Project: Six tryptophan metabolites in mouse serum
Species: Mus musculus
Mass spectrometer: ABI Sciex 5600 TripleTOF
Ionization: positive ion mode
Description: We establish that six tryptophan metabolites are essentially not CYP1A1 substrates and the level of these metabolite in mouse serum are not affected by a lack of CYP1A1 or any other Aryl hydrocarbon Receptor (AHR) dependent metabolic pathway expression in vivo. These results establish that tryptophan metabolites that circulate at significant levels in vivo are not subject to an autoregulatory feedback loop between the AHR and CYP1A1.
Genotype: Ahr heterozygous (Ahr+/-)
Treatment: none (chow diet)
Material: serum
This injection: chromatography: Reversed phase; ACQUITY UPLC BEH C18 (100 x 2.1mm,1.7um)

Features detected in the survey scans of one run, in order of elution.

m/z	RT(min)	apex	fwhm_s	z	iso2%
146.9789	19.34	9.3e1	13	-	-
301.1390	19.34	9.1e1	16	-	-
56.0496	19.34	4.5e1	13	-	-
137.9637	19.38	1.3e2	34	-	-
90.5066	19.38	1.1e2	28	-	-
162.9060	19.38	8.6e1	13	-	-
313.9068	19.38	6.0e1	16	-	-
55.0092	19.43	1.6e2	39	-	-
378.1850	19.43	1.5e2	18	-	-
241.8840	19.51	1.1e3	28	-	-
212.8807	19.51	5.4e2	16	-	-
213.8877	19.51	3.2e2	26	-	-
253.9068	19.51	2.8e2	31	-	-
353.8329	19.51	2.2e2	16	1	-
331.8849	19.51	2.2e2	18	-	-
429.7332	19.51	1.8e2	10	-	-
313.1413	19.51	1.3e2	18	-	-
309.2021	19.51	1.2e2	16	-	-
239.0891	19.51	1.2e2	31	-	-
397.7580	19.51	1.1e2	10	-	-
286.8812	19.51	1.1e2	16	-	-
315.8137	19.51	1.0e2	10	-	-
279.0966	19.51	8.5e1	23	-	-
114.0906	19.51	7.6e1	23	-	-
342.8106	19.51	6.8e1	10	-	-
196.8869	19.51	6.3e1	16	-	-
119.0874	19.51	6.0e1	18	-	-
194.1189	19.51	5.6e1	16	-	-
370.8346	19.56	4.2e2	26	1	-
368.8391	19.56	1.3e2	13	-	-
150.9287	19.56	1.1e2	13	-	-
245.8550	19.56	9.4e1	16	-	-
275.1616	19.56	6.1e1	10	-	-
286.8328	19.60	1.0e2	18	-	-
265.8588	19.60	9.0e1	18	-	-
134.0806	19.60	7.4e1	23	-	-
132.9292	19.60	6.2e1	18	-	-
149.9556	19.64	2.6e2	23	-	-
125.9618	19.64	9.3e1	26	-	-
99.9358	19.64	9.1e1	10	-	-
329.8104	19.68	1.7e2	26	-	-
537.7098	19.73	1.9e2	16	-	-
98.4480	19.73	1.0e2	18	-	-
494.8094	19.77	5.0e2	21	-	-
208.4197	19.77	1.2e2	16	-	-
233.9797	19.77	1.1e2	21	-	-
231.9596	19.77	1.1e2	23	-	-
129.9519	19.77	6.9e1	16	-	-
284.8331	19.81	1.9e2	26	-	-
